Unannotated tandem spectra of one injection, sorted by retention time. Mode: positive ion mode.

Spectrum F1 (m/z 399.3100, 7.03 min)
83.0774; 10 / 107.0738; 20 / 162.0976; 16 / 175.0094; 19 / 216.9384; 22 / 232.2181; 6 / 284.1581; 13 / 287.1415; 2 / 318.8073; 16 / 331.2206; 13 / 337.1035; 13 / 339.1065; 17 / 341.2440; 3 / 357.4344; 8 / 385.9615; 13 / 397.2549; 17 / 397.2945; 18 / 399.3042; 100.

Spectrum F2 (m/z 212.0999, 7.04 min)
81.9938; 23 / 100.1127; 35 / 105.0321; 100 / 109.1115; 24 / 121.0996; 28 / 149.0608; 99 / 150.0700; 24 / 152.9523; 23 / 153.0728; 29 / 165.0901; 15 / 180.1242; 13 / 183.1516; 28 / 193.1576; 23 / 195.0547; 6.

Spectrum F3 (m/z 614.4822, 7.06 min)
184.2181; 43 / 231.0590; 23 / 244.9963; 19 / 269.2560; 18 / 277.1346; 17 / 285.0598; 27 / 295.1660; 22 / 298.1309; 25 / 337.1085; 26 / 338.1074; 22 / 350.0091; 28 / 355.2837; 19 / 365.1307; 20 / 431.1616; 24 / 439.3646; 21 / 483.3600; 19 / 610.8569; 23 / 614.4834; 100.

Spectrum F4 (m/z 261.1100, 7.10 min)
133.1084; 21 / 133.9859; 30 / 181.1286; 28 / 184.0968; 31 / 203.0753; 22 / 205.0631; 30 / 228.0384; 26 / 243.1270; 16 / 261.1098; 100.

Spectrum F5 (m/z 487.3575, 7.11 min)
128.1512; 29 / 133.0809; 31 / 140.0682; 35 / 143.0695; 41 / 147.0124; 34 / 173.0771; 32 / 183.0895; 36 / 233.0820; 37 / 265.2105; 31 / 281.1467; 37 / 337.1065; 30 / 339.1135; 29 / 340.1246; 34 / 372.2833; 32 / 468.3788; 30 / 469.8081; 30 / 485.1097; 41 / 487.3600; 100.

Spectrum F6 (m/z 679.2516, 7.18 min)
337.1055; 74 / 338.1068; 8 / 339.1142; 5 / 365.1367; 100 / 366.1405; 24 / 367.1442; 3.

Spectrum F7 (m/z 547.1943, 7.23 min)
76.0763; 8 / 106.0620; 6 / 183.9781; 5 / 231.8333; 6 / 233.0733; 22 / 233.1366; 5 / 234.0754; 5 / 261.0445; 5 / 293.0764; 6 / 305.1370; 7 / 307.1461; 5 / 337.1040; 100 / 338.1130; 12 / 339.1125; 6 / 371.1872; 7 / 429.1005; 5 / 432.8517; 6 / 545.3641; 5.

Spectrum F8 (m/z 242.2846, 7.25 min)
139.8189; 21 / 144.0651; 26 / 145.0857; 29 / 155.1083; 39 / 173.1523; 42 / 179.2314; 4 / 183.2078; 48 / 220.9678; 23 / 223.2103; 18 / 225.1120; 27 / 227.0249; 32 / 242.2868; 100.

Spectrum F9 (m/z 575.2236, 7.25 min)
144.0770; 25 / 197.0780; 25 / 210.1958; 26 / 223.1123; 24 / 233.0819; 59 / 236.9704; 19 / 241.0855; 22 / 261.1081; 57 / 326.2034; 19 / 337.1072; 100 / 338.1078; 31 / 365.1367; 82 / 366.1389; 24 / 366.1833; 23 / 383.3606; 17 / 434.9095; 28 / 513.3188; 22 / 526.9691; 31.

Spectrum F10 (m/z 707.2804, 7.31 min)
101.0914; 15 / 104.0123; 15 / 164.0747; 13 / 184.0773; 12 / 184.1073; 11 / 234.7933; 12 / 318.2068; 13 / 319.9289; 13 / 337.1071; 13 / 338.1058; 12 / 364.4160; 15 / 365.1349; 100 / 366.1410; 41 / 367.1376; 12 / 393.1321; 12 / 393.2898; 12 / 593.4910; 13 / 664.1052; 13.

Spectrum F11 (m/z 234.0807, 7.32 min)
86.0936; 28 / 105.9676; 20 / 144.8413; 3 / 193.0521; 14 / 210.8877; 22 / 216.1041; 17 / 234.0829; 100.

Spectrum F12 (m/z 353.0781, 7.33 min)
87.0442; 25 / 90.0539; 26 / 101.0554; 23 / 131.0885; 25 / 139.0745; 23 / 142.0486; 24 / 147.0795; 25 / 210.1089; 24 / 216.2560; 31 / 293.1029; 27 / 297.1153; 25 / 331.3065; 100 / 332.3019; 25 / 334.3102; 45 / 345.1463; 32 / 351.1326; 30 / 351.2126; 74 / 353.0767; 69.

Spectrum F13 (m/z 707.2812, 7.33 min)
179.0927; 13 / 184.0667; 16 / 205.0883; 15 / 239.0861; 14 / 337.1049; 26 / 343.2213; 12 / 350.9315; 14 / 359.2169; 14 / 365.0270; 15 / 365.1346; 100 / 366.1390; 30 / 415.1569; 13 / 422.3895; 15 / 496.8735; 12 / 585.9507; 14 / 606.5499; 11 / 703.5558; 14 / 705.5495; 13.

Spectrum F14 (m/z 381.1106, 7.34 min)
106.9582; 39 / 125.0332; 21 / 156.9130; 24 / 177.1639; 32 / 183.0971; 30 / 193.0631; 20 / 193.1404; 30 / 251.1826; 17 / 297.2181; 25 / 318.1960; 18 / 335.2618; 26 / 344.2385; 35 / 353.1805; 24 / 365.1258; 27 / 365.2397; 11 / 366.3233; 15 / 379.2098; 32 / 381.1052; 100.

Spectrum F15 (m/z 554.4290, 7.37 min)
90.9751; 51 / 131.1228; 57 / 172.1362; 44 / 233.9172; 48 / 241.1379; 46 / 242.2827; 71 / 299.1959; 38 / 345.1543; 37 / 365.1264; 45 / 366.1414; 52 / 376.1130; 48 / 387.0981; 45 / 420.3581; 54 / 432.8142; 38 / 468.0688; 50 / 495.2628; 37 / 519.0181; 46 / 554.4265; 100.

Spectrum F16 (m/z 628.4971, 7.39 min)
133.0913; 45 / 241.2432; 31 / 283.1169; 28 / 283.1470; 30 / 285.2717; 37 / 309.1668; 37 / 312.1309; 28 / 313.1264; 35 / 313.2592; 29 / 329.3131; 37 / 337.1112; 59 / 353.0770; 28 / 365.1474; 28 / 393.2278; 35 / 447.1033; 32 / 584.9329; 33 / 611.5042; 33 / 628.4982; 100.

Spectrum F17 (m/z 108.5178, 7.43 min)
81.1625; 8 / 86.5075; 100 / 86.5888; 53 / 98.0115; 89.

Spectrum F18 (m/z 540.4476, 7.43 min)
118.0931; 22 / 119.0542; 23 / 127.1473; 26 / 220.0116; 25 / 265.2689; 22 / 311.2603; 24 / 314.9924; 29 / 337.1114; 50 / 338.1137; 24 / 339.1100; 24 / 347.0222; 24 / 441.2087; 21 / 479.2306; 21 / 497.2778; 27 / 498.2840; 29 / 499.2947; 36 / 523.4325; 48 / 540.4486; 100.

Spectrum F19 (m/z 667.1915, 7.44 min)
136.0602; 17 / 157.1202; 16 / 183.0976; 17 / 215.1472; 20 / 236.0413; 15 / 237.1053; 12 / 330.9708; 14 / 337.1064; 13 / 338.1151; 12 / 351.2043; 14 / 353.0836; 100 / 354.0839; 22 / 439.0402; 23 / 519.2482; 14 / 622.4229; 14 / 655.3708; 12 / 664.1529; 17 / 664.4911; 12.

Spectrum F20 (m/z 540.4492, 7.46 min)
97.8563; 37 / 133.0880; 56 / 194.0318; 37 / 220.1003; 45 / 226.1098; 30 / 235.2330; 30 / 239.1516; 42 / 266.1668; 31 / 272.9551; 37 / 282.2816; 39 / 337.1038; 58 / 367.1965; 29 / 407.1136; 29 / 497.2822; 100 / 498.2790; 63 / 502.8174; 29 / 504.2225; 35 / 524.4224; 39.

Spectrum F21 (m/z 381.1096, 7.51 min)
80.0683; 74 / 134.9933; 67 / 188.0992; 100 / 189.0081; 59 / 198.0195; 46 / 204.0565; 89 / 251.0948; 67 / 261.0989; 64 / 281.2965; 61 / 322.0019; 27 / 323.1515; 54 / 325.6649; 9 / 363.3130; 73 / 379.2033; 53 / 379.2691; 61.

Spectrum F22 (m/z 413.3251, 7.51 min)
82.9468; 51 / 86.0956; 42 / 101.0695; 44 / 169.9317; 29 / 199.1512; 37 / 220.1057; 31 / 225.1388; 49 / 234.0753; 29 / 298.9964; 34 / 304.1225; 32 / 317.2540; 35 / 336.2604; 34 / 351.2113; 40 / 352.2402; 29 / 363.0137; 32 / 394.3712; 35 / 411.3066; 36 / 413.3256; 100.

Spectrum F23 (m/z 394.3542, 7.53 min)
101.0596; 51 / 168.0351; 46 / 177.1087; 35 / 195.7659; 61 / 197.1255; 37 / 233.0790; 60 / 244.2410; 34 / 273.1451; 47 / 281.1400; 39 / 294.1595; 43 / 315.3134; 34 / 337.1033; 68 / 338.1101; 69 / 349.2622; 49 / 354.8643; 55 / 368.3471; 39 / 377.3942; 53 / 378.3395; 100.

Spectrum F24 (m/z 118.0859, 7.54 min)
109.0428; 15 / 118.0875; 100.

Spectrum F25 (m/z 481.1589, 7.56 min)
98.0784; 25 / 117.0906; 18 / 153.0947; 14 / 197.0082; 17 / 205.0459; 25 / 242.8573; 27 / 299.0618; 21 / 310.8394; 17 / 311.2215; 24 / 335.1824; 20 / 337.1049; 100 / 337.1833; 29 / 338.1052; 35 / 353.2521; 14 / 379.2770; 17 / 447.2456; 14 / 461.3540; 16 / 465.3801; 20.

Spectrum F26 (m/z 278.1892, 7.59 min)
94.0726; 8 / 103.0517; 11 / 105.0897; 28 / 109.1072; 40 / 115.0604; 4 / 126.0803; 32 / 135.1111; 31 / 149.0220; 30 / 179.0823; 8 / 203.0781; 25 / 205.1000; 30 / 210.0747; 8 / 233.1289; 25 / 245.1519; 28 / 278.1878; 100.

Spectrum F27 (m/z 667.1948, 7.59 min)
262.1922; 18 / 273.1614; 16 / 273.1976; 17 / 283.2637; 17 / 309.8658; 16 / 322.1304; 17 / 331.2128; 18 / 337.1098; 35 / 338.1158; 18 / 340.2527; 20 / 351.2039; 17 / 353.0756; 100 / 353.1456; 21 / 354.0777; 18 / 356.0747; 17 / 357.0920; 20 / 467.3122; 19 / 505.3289; 18.

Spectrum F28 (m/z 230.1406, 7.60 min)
92.0514; 30 / 121.9629; 35 / 123.0983; 54 / 169.0828; 32 / 174.1031; 27 / 188.0719; 29 / 189.1148; 32 / 212.1456; 30 / 230.1391; 100.

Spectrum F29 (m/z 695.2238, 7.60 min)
87.0444; 44 / 146.9279; 33 / 148.0263; 29 / 215.1033; 37 / 226.9559; 41 / 235.0892; 39 / 239.1572; 29 / 261.1022; 29 / 337.1113; 50 / 339.1170; 29 / 343.2440; 34 / 353.0858; 36 / 365.1303; 30 / 379.1492; 34 / 381.1077; 100 / 390.7636; 36 / 396.9968; 44 / 524.2118; 31.

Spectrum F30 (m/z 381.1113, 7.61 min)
80.9477; 95 / 162.9997; 68 / 167.0394; 75 / 177.1590; 91 / 181.0590; 88 / 200.0331; 74 / 233.1033; 72 / 235.1655; 68 / 250.0818; 94 / 261.1184; 89 / 320.9081; 77 / 345.1693; 74 / 357.1974; 60 / 362.2948; 94 / 367.2759; 100 / 374.3266; 60 / 377.3402; 66 / 379.1781; 66.

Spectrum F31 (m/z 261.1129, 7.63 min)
123.0851; 41 / 142.0775; 18 / 155.1010; 39 / 159.0772; 32 / 167.1062; 28 / 175.8518; 50 / 207.1379; 29 / 218.1491; 34 / 219.1367; 49 / 220.8586; 23 / 225.2763; 26 / 243.1209; 48 / 244.0827; 35 / 245.0930; 30 / 245.1397; 24 / 245.7719; 14 / 253.7290; 21 / 261.1166; 100.

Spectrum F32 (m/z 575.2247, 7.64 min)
247.2044; 18 / 261.1128; 31 / 265.1912; 19 / 267.0103; 17 / 284.2350; 17 / 311.1902; 15 / 319.2189; 15 / 337.1023; 100 / 338.1060; 47 / 365.1381; 51 / 366.1350; 35 / 377.3287; 20 / 396.0274; 18 / 402.1667; 14 / 417.1369; 18 / 455.6635; 19 / 530.2371; 19 / 573.3655; 24.

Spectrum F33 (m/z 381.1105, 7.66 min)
98.9901; 48 / 118.0607; 53 / 139.1499; 43 / 195.1185; 42 / 203.0754; 78 / 203.1321; 61 / 207.0950; 39 / 217.0466; 64 / 222.1426; 33 / 256.1602; 39 / 261.1956; 64 / 262.2472; 38 / 341.2291; 31 / 344.9442; 52 / 345.2433; 42 / 359.1801; 26 / 379.2890; 58 / 381.1161; 100.

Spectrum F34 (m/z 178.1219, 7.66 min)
119.0477; 30 / 125.9599; 21 / 159.0873; 10 / 168.0300; 9 / 171.9435; 24 / 178.1201; 100.

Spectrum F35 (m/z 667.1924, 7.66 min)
117.0778; 29 / 117.0929; 46 / 283.2791; 39 / 291.2168; 27 / 298.8215; 35 / 311.3060; 27 / 325.2744; 23 / 327.1450; 31 / 330.7828; 27 / 337.1042; 92 / 346.1599; 26 / 352.9611; 24 / 353.0837; 100 / 354.0819; 36 / 356.1764; 36 / 357.2539; 31 / 409.2576; 30 / 640.4900; 32.

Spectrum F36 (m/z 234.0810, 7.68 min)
97.0672; 39 / 103.0174; 4 / 120.9377; 27 / 149.0682; 23 / 160.0766; 25 / 174.0376; 26 / 234.0793; 100.

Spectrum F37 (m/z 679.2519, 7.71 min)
337.1062; 50 / 338.1097; 20 / 365.1363; 100 / 366.1380; 23 / 367.1383; 4.

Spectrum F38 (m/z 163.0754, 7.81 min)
104.0450; 100 / 105.0354; 73 / 106.0354; 77 / 117.9873; 94 / 131.0479; 59.

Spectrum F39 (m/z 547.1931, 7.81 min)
105.0327; 11 / 135.1135; 7 / 173.1080; 9 / 175.1329; 8 / 203.1247; 8 / 231.0744; 9 / 232.8728; 7 / 233.0760; 29 / 235.0943; 8 / 250.2202; 8 / 252.1672; 9 / 303.8768; 8 / 307.1498; 8 / 337.0231; 7 / 337.1023; 100 / 337.1764; 10 / 338.1117; 15 / 415.4416; 8.

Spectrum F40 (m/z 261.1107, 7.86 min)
183.0896; 32 / 184.1035; 51 / 185.1016; 37 / 208.1388; 42 / 215.0947; 5 / 232.1483; 52 / 243.1922; 23 / 261.1115; 100.

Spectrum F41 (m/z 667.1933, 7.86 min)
99.0831; 32 / 117.0918; 25 / 169.0365; 22 / 175.1224; 24 / 215.1705; 22 / 273.1847; 25 / 302.2054; 22 / 337.1085; 39 / 351.2043; 24 / 353.0790; 100 / 353.1254; 28 / 355.0743; 49 / 364.2044; 21 / 447.3055; 25 / 523.4724; 23 / 633.0461; 21 / 658.4073; 23 / 664.9882; 23.

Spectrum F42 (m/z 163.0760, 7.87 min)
103.9418; 53 / 105.0318; 73 / 121.0954; 27 / 124.0887; 40 / 135.1231; 37 / 136.9151; 41 / 148.0897; 41 / 149.1001; 54 / 163.0780; 100.

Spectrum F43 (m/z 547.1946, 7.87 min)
87.0447; 6 / 185.8925; 9 / 193.0157; 6 / 216.7601; 6 / 217.0793; 7 / 231.1595; 7 / 233.0784; 15 / 233.1008; 7 / 254.0399; 6 / 306.1375; 6 / 337.1047; 100 / 338.1030; 29 / 338.1293; 9 / 369.2413; 6 / 370.0516; 7 / 382.7703; 7 / 400.7537; 7 / 508.2840; 8.

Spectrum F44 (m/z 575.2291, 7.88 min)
96.9245; 18 / 191.0750; 15 / 231.0144; 19 / 234.0760; 18 / 261.1135; 16 / 262.1190; 19 / 306.8961; 16 / 337.1087; 69 / 338.1118; 41 / 365.1348; 100 / 365.1906; 15 / 366.1248; 16 / 366.2147; 19 / 416.2856; 17 / 487.8295; 19 / 510.9046; 17 / 547.3376; 15 / 568.8538; 18.

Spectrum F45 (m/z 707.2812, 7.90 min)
184.0757; 12 / 220.9211; 10 / 224.9277; 11 / 225.1096; 9 / 265.1011; 9 / 271.0014; 9 / 337.1121; 9 / 365.1352; 100 / 366.1404; 48 / 367.0139; 10 / 368.1361; 9 / 368.6685; 9 / 389.2337; 10 / 390.7765; 9 / 396.0717; 10 / 605.7745; 12 / 611.4680; 10 / 637.4512; 9.

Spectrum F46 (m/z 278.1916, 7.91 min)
80.9497; 28 / 105.0737; 32 / 149.0200; 30 / 167.1477; 39 / 184.8938; 31 / 191.0969; 33 / 205.1034; 28 / 211.0936; 30 / 233.1334; 28 / 234.1307; 32 / 241.0306; 26 / 278.1943; 100.

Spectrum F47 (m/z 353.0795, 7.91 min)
95.0159; 44 / 101.0417; 45 / 111.0679; 44 / 145.1002; 36 / 153.0580; 43 / 206.8748; 33 / 216.8388; 33 / 245.2332; 44 / 265.2528; 46 / 283.1571; 47 / 310.3108; 37 / 331.3047; 55 / 332.3031; 34 / 333.1995; 36 / 337.2386; 38 / 351.2119; 63 / 351.3274; 41 / 353.0804; 100.

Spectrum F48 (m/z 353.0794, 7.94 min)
90.9752; 17 / 99.0633; 22 / 114.0838; 22 / 114.1369; 17 / 115.0775; 21 / 129.0733; 18 / 141.1691; 19 / 179.1038; 17 / 211.0557; 17 / 216.9295; 18 / 254.1123; 21 / 261.2310; 21 / 331.2990; 100 / 334.1209; 17 / 334.3062; 16 / 351.2117; 42 / 351.2640; 20 / 353.0768; 42.

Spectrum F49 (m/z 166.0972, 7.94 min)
120.0798; 30 / 124.0883; 60 / 125.0688; 21 / 126.0804; 12 / 129.1546; 13 / 149.0746; 14 / 166.0966; 100.

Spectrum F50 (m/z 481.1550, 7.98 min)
89.0589; 17 / 100.0370; 11 / 149.0706; 13 / 165.1104; 13 / 175.1512; 16 / 176.0706; 12 / 189.1121; 17 / 243.9397; 15 / 268.1710; 16 / 284.8116; 12 / 295.1319; 12 / 296.8727; 13 / 308.0037; 14 / 337.1054; 100 / 354.1868; 12 / 398.3248; 18 / 435.3698; 16 / 443.3111; 12.

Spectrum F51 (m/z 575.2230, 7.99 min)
87.0422; 41 / 117.0921; 29 / 147.0943; 24 / 175.1538; 36 / 179.1488; 28 / 225.0195; 27 / 233.0697; 29 / 244.1663; 29 / 258.1587; 26 / 259.0857; 28 / 261.1100; 28 / 265.1350; 27 / 337.1059; 100 / 338.1071; 24 / 365.1340; 57 / 365.2252; 35 / 366.1380; 62 / 389.7818; 30.

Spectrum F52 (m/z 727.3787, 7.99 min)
133.0992; 42 / 175.1328; 59 / 184.0752; 29 / 202.0765; 41 / 204.1503; 33 / 233.0182; 33 / 242.8573; 30 / 251.1768; 40 / 337.1040; 100 / 338.1075; 35 / 365.1324; 56 / 387.4111; 30 / 445.2384; 31 / 504.3374; 39 / 537.4871; 36 / 560.4960; 34 / 563.3799; 30 / 670.0361; 30.

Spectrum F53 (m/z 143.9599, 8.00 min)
101.0728; 100 / 103.9516; 64 / 115.9641; 71 / 130.1731; 10.

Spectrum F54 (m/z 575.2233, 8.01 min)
87.0434; 26 / 88.0506; 26 / 135.9697; 23 / 137.1055; 28 / 142.0323; 24 / 150.0600; 26 / 163.0758; 25 / 175.1320; 24 / 230.0901; 25 / 233.0819; 31 / 261.1105; 54 / 337.1072; 100 / 338.1078; 22 / 359.3531; 29 / 365.1369; 71 / 383.1231; 33 / 447.2991; 23 / 456.8733; 25.

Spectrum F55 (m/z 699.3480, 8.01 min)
117.0906; 26 / 133.0877; 24 / 163.0809; 20 / 184.8922; 27 / 203.1291; 26 / 230.9956; 22 / 300.7969; 22 / 333.1801; 22 / 336.2495; 23 / 337.1030; 100 / 338.1102; 52 / 339.1060; 21 / 385.2427; 30 / 387.2664; 23 / 413.8706; 21 / 664.5673; 23 / 696.5455; 31 / 697.4534; 22.

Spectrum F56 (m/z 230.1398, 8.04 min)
130.0350; 24 / 147.9540; 20 / 148.0870; 23 / 160.0139; 17 / 184.8885; 18 / 187.9850; 23 / 189.1123; 15 / 191.0692; 18 / 197.1145; 28 / 212.0938; 17 / 213.1111; 17 / 215.0394; 20 / 230.1435; 100.

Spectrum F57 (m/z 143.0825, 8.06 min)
86.0590; 10 / 88.0509; 11 / 101.0689; 89 / 121.9633; 41 / 130.0193; 55 / 143.0826; 100.

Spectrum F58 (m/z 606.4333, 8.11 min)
87.0452; 100 / 159.1349; 46 / 192.0292; 38 / 233.1750; 48 / 261.1707; 38 / 267.1143; 49 / 293.1888; 53 / 294.9443; 42 / 301.2110; 46 / 337.1058; 57 / 349.2475; 43 / 365.2331; 43 / 407.3096; 50 / 409.7685; 40 / 539.2974; 38 / 554.8728; 43 / 595.5766; 38 / 606.4349; 69.

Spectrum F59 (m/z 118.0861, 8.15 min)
102.0531; 13 / 118.0852; 100.

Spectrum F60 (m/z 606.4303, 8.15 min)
87.0418; 100 / 88.0450; 51 / 117.0947; 54 / 176.1443; 68 / 213.1107; 50 / 229.1411; 61 / 230.1442; 61 / 261.1084; 48 / 289.1418; 55 / 291.1632; 46 / 295.6988; 59 / 295.9586; 51 / 389.7816; 46 / 417.0469; 45 / 493.9937; 47 / 562.8512; 52 / 603.4263; 86 / 606.4374; 51.

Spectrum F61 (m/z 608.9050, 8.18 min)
87.0432; 44 / 89.0570; 23 / 145.0856; 27 / 203.1205; 40 / 233.0818; 24 / 258.1668; 30 / 264.2561; 24 / 280.3371; 24 / 284.7074; 30 / 293.1850; 28 / 295.1475; 23 / 337.1072; 100 / 365.1410; 42 / 381.1179; 27 / 412.2585; 28 / 429.2773; 25 / 606.4247; 30 / 606.9294; 37.

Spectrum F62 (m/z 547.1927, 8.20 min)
85.9407; 7 / 96.0300; 9 / 220.0674; 7 / 225.1508; 7 / 233.0784; 12 / 234.0814; 7 / 242.8449; 7 / 280.8900; 8 / 337.1050; 100 / 338.1095; 10 / 339.1243; 7 / 339.2818; 6 / 365.1354; 10 / 410.8432; 6 / 433.3604; 6 / 531.6978; 7 / 545.3705; 10 / 545.4030; 7.

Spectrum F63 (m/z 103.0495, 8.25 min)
103.0517; 100.

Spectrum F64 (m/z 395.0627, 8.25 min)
113.0690; 44 / 121.1038; 33 / 123.1159; 33 / 149.1337; 40 / 195.1210; 63 / 221.1450; 29 / 268.7767; 25 / 298.8006; 36 / 307.2435; 25 / 324.8225; 29 / 337.1041; 100 / 338.0490; 26 / 338.1220; 29 / 351.2114; 25 / 368.2058; 27 / 373.2234; 29 / 377.3239; 49 / 378.3329; 26.

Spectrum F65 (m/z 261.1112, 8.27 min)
106.9586; 90 / 134.0206; 100 / 168.0302; 68 / 184.0944; 77 / 228.0297; 21 / 229.2079; 10 / 243.1242; 53 / 259.1598; 55.

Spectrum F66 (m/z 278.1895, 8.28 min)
80.9496; 40 / 117.0736; 27 / 118.0716; 15 / 153.9422; 25 / 192.0900; 10 / 207.1352; 36 / 218.1098; 73 / 218.9251; 31 / 221.1691; 32 / 233.1347; 97 / 242.9413; 21 / 259.9604; 36 / 278.1930; 100.

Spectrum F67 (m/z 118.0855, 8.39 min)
118.0863; 100 / 118.1233; 15 / 118.2444; 6.

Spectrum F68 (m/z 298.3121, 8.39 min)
160.0792; 20 / 162.0469; 25 / 162.9034; 23 / 183.0949; 18 / 184.8923; 27 / 193.8654; 23 / 198.0616; 23 / 238.0121; 17 / 243.1178; 23 / 257.2526; 25 / 258.1333; 14 / 275.0244; 20 / 279.1373; 18 / 280.2343; 16 / 283.1696; 24 / 283.2405; 25 / 284.0340; 28 / 298.3134; 100.

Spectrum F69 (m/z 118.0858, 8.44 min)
94.9384; 9 / 102.0633; 16 / 118.0841; 100.

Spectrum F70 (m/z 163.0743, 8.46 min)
105.0307; 37 / 114.9880; 34 / 118.9652; 34 / 122.0815; 38 / 135.9675; 23 / 163.0731; 100.

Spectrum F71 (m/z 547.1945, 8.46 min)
102.0593; 18 / 165.1156; 12 / 171.0661; 14 / 189.1860; 18 / 216.9236; 12 / 218.0728; 13 / 229.0091; 13 / 233.0779; 19 / 236.9644; 14 / 257.9353; 13 / 302.8069; 15 / 312.1482; 14 / 337.1040; 100 / 338.1053; 38 / 382.9445; 12 / 413.2664; 12 / 481.2562; 17 / 545.3650; 17.

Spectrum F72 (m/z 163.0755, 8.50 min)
85.9242; 20 / 105.0345; 15 / 106.0333; 19 / 148.0869; 23 / 163.0778; 100.

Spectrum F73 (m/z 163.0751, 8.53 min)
105.0343; 37 / 121.8708; 19 / 130.9501; 21 / 132.9664; 25 / 145.9491; 19 / 146.0572; 39 / 163.0722; 100.

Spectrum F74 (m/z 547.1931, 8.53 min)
117.0865; 11 / 130.1007; 10 / 201.1848; 10 / 205.1316; 10 / 206.8920; 11 / 233.0777; 19 / 234.0847; 10 / 234.9005; 15 / 242.8452; 18 / 253.1816; 10 / 289.2404; 11 / 305.1326; 10 / 337.1058; 100 / 337.1655; 11 / 338.1093; 28 / 339.1101; 12 / 380.7422; 10 / 545.3572; 10.

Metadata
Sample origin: Homo sapiens
Acquired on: maXis
Preparation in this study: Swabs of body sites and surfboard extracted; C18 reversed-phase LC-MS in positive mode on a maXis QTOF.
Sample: material: surfboard surface swab; method: C18 reversed phase, positive mode, maXis
Study: Surferbiome Ireland
Tags: surfer, american gut
Accession: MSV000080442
